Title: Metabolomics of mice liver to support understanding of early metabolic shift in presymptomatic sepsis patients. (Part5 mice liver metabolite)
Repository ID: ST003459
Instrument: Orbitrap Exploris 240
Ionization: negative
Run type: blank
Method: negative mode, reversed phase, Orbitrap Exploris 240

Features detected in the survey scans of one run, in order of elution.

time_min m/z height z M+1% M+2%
11.14 464.879 3.0e4 - - -
11.14 318.891 2.5e4 - - -
11.15 186.934 3.6e4 - - -
11.15 450.842 2.9e4 - - -
11.15 659.750 2.7e4 - - -
11.15 388.889 2.4e4 - - -
11.15 651.733 2.4e4 - - -
11.16 793.690 4.0e4 - - -
11.16 302.874 3.5e4 - - -
11.16 246.908 3.3e4 - - -
11.16 147.942 3.1e4 - - -
11.16 129.933 2.7e4 - - -
11.17 89.941 3.6e4 - - -
11.17 544.819 3.4e4 - - -
11.17 530.792 3.1e4 - - -
11.17 225.799 2.5e4 - - -
11.18 500.784 4.4e4 - - -
11.18 266.896 3.5e4 - - -
11.18 748.724 2.9e4 - - -
11.18 454.134 2.5e4 - - -
11.20 594.838 3.6e4 - - -
11.20 199.887 3.5e4 - - -
11.20 579.812 3.2e4 - - -
11.20 407.879 3.0e4 - - -
11.20 541.824 2.6e4 - - -
11.21 325.907 4.1e4 - - -
11.21 539.824 3.2e4 - - -
11.21 455.786 3.1e4 - - -
11.21 367.877 2.5e4 - - -
11.22 191.932 4.6e4 - - -
11.22 160.893 4.4e4 - - -
11.22 250.884 3.2e4 - - -
11.23 333.864 3.6e4 - - -
11.23 261.881 3.5e4 - - -
11.23 318.798 2.9e4 - - -
11.23 159.860 2.5e4 - - -
11.24 672.780 4.3e4 - - -
11.24 372.901 4.2e4 - - -
11.24 553.875 3.0e4 - - -
11.24 525.772 2.5e4 - - -
11.24 426.103 2.2e4 - - -
11.25 308.864 3.8e4 - - -
11.25 384.874 3.1e4 - - -
11.25 404.954 3.1e4 - - -
11.25 468.816 3.0e4 - - -
11.25 138.899 2.6e4 - - -
11.25 234.932 2.5e4 - - -
11.25 84.991 2.5e4 - - -
11.26 175.942 5.3e4 - - -
11.26 464.164 3.7e4 - - -
11.26 147.935 3.4e4 - - -
11.26 187.873 3.2e4 - - -
11.26 324.846 2.6e4 - - -
11.27 312.836 6.7e4 - - -
11.27 201.867 6.6e4 - - -
11.27 124.891 4.5e4 - - -
11.27 397.138 4.0e4 - - -
11.27 143.914 3.7e4 - - -
11.27 284.878 3.4e4 - - -
11.27 203.074 3.3e4 - - -
11.28 133.904 4.4e4 - - -
11.28 346.863 4.3e4 - - -
11.28 141.936 3.7e4 - - -
11.28 482.811 3.5e4 - - -
11.28 260.902 3.3e4 - - -
11.28 167.924 3.1e4 - - -
11.28 215.862 2.8e4 - - -
11.28 128.871 2.8e4 - - -
11.28 100.953 2.6e4 - - -
11.29 464.803 3.3e4 - - -
11.29 493.819 3.0e4 - - -
11.29 500.784 2.8e4 - - -
11.31 462.878 7.5e4 - - -
11.31 159.887 3.5e4 - - -
11.31 290.890 3.3e4 - - -
11.31 497.813 3.0e4 - - -
11.31 466.796 2.9e4 - - -
11.31 174.961 2.6e4 - - -
11.32 209.919 5.3e4 - - -
11.32 517.779 3.2e4 - - -
11.32 403.849 3.0e4 - - -
11.32 641.777 2.9e4 - - -
11.32 388.889 2.4e4 - - -
11.33 489.826 4.4e4 - - -
11.33 538.801 3.8e4 - - -
11.33 349.903 3.6e4 - - -
11.33 191.946 3.2e4 - - -
11.33 643.778 2.6e4 - - -
11.34 688.752 6.3e4 - - -
11.34 474.780 3.2e4 - - -
11.35 178.904 3.3e4 - - -
11.35 227.887 2.6e4 - - -
11.35 178.949 2.5e4 - - -
11.35 744.784 2.4e4 - - -
11.36 193.840 2.5e4 - - -
11.36 426.104 2.4e4 - - -
11.37 455.787 3.6e4 - - -
11.37 231.871 3.1e4 - - -
11.37 468.816 2.4e4 - - -
11.38 660.823 5.4e4 - - -
11.38 130.984 3.6e4 - - -
11.38 221.843 2.8e4 - - -
11.38 208.977 2.5e4 - - -
11.38 287.939 2.4e4 - - -
11.39 119.033 3.8e4 - - -
11.39 348.839 3.5e4 - - -
11.39 305.870 3.4e4 - - -
11.39 324.908 2.9e4 - - -
11.39 539.825 2.7e4 - - -
11.39 102.957 2.7e4 - - -
11.40 162.934 3.8e4 - - -
11.40 218.952 3.6e4 - - -
11.40 318.798 3.2e4 - - -
11.40 186.853 3.0e4 - - -
11.40 260.902 3.0e4 - - -
11.41 256.921 3.2e4 - - -
11.41 454.134 2.9e4 - - -
11.41 210.916 2.7e4 - - -
11.41 308.864 2.6e4 - - -
11.43 297.925 4.1e4 - - -
11.43 236.879 3.7e4 - - -
11.43 276.896 3.1e4 - - -
11.43 248.922 2.9e4 - - -
11.43 641.776 2.8e4 - - -
11.43 306.859 2.4e4 - - -
11.44 462.878 6.8e4 - - -
11.44 202.929 4.5e4 - - -
11.44 114.949 4.3e4 - - -
11.44 259.872 4.0e4 - - -
11.44 199.851 3.6e4 - - -
11.44 187.097 3.1e4 - - -
11.44 384.874 2.8e4 - - -
11.45 278.890 4.6e4 - - -
11.45 251.915 4.1e4 - - -
11.45 344.864 3.4e4 - - -
11.45 597.790 3.2e4 - - -
11.45 553.876 3.1e4 - - -
11.45 191.936 2.9e4 - - -
11.45 790.695 2.8e4 - - -
11.46 182.902 3.7e4 - - -
11.46 463.890 3.7e4 - - -
11.46 522.777 3.1e4 - - -
11.46 128.871 3.0e4 - - -
11.46 450.843 2.9e4 - - -
11.46 187.873 2.5e4 - - -
11.47 212.921 6.6e4 - - -
11.47 121.923 4.5e4 - - -
11.47 141.936 3.7e4 - - -
11.47 367.877 3.5e4 - - -
11.47 101.981 3.5e4 - - -
11.47 426.829 3.3e4 - - -
11.47 154.974 3.3e4 - - -
11.47 657.717 3.0e4 - - -
11.47 75.009 3.0e4 - - -
11.47 117.000 2.5e4 - - -
11.48 418.846 4.5e4 - - -
11.48 519.778 4.2e4 - - -
11.48 550.799 4.1e4 - - -
11.48 224.909 3.9e4 - - -
11.48 136.892 3.3e4 - - -
11.48 538.801 3.1e4 - - -
11.48 257.906 2.8e4 - - -
11.48 237.959 2.8e4 - - -
11.49 468.816 3.9e4 - - -
11.49 204.018 3.7e4 - - -
11.49 556.720 3.1e4 - - -
11.49 178.961 3.0e4 - - -
11.51 500.784 6.0e4 - - -
11.51 235.827 5.5e4 - - -
11.51 131.944 3.8e4 - - -
11.51 218.952 3.7e4 - - -
11.51 342.825 3.7e4 - - -
11.51 197.924 3.6e4 - - -
11.51 248.922 3.1e4 - - -
11.52 147.935 3.6e4 - - -
11.52 667.705 3.2e4 - - -
11.52 464.164 3.0e4 - - -
11.52 227.887 3.0e4 - - -
11.52 230.905 2.9e4 - - -
11.54 142.929 5.2e4 - - -
11.54 251.938 4.2e4 - - -
11.54 561.865 4.2e4 - - -
11.54 340.203 4.1e4 - - -
11.54 167.923 2.6e4 - - -
11.54 349.858 2.5e4 - - -
11.55 556.817 8.8e4 - - -
11.55 657.749 5.5e4 - - -
11.55 176.949 4.8e4 - - -
11.55 597.790 4.1e4 - - -
11.55 225.799 4.0e4 - - -
11.55 271.228 3.7e4 - - -
11.55 250.884 3.4e4 - - -
11.55 327.831 3.3e4 - - -
11.55 186.934 3.0e4 - - -
11.55 130.984 3.0e4 - - -
11.55 369.877 2.8e4 - - -
11.55 336.879 2.7e4 - - -
11.55 516.824 2.7e4 - - -
11.55 402.851 2.7e4 - - -
11.56 228.897 3.3e4 - - -
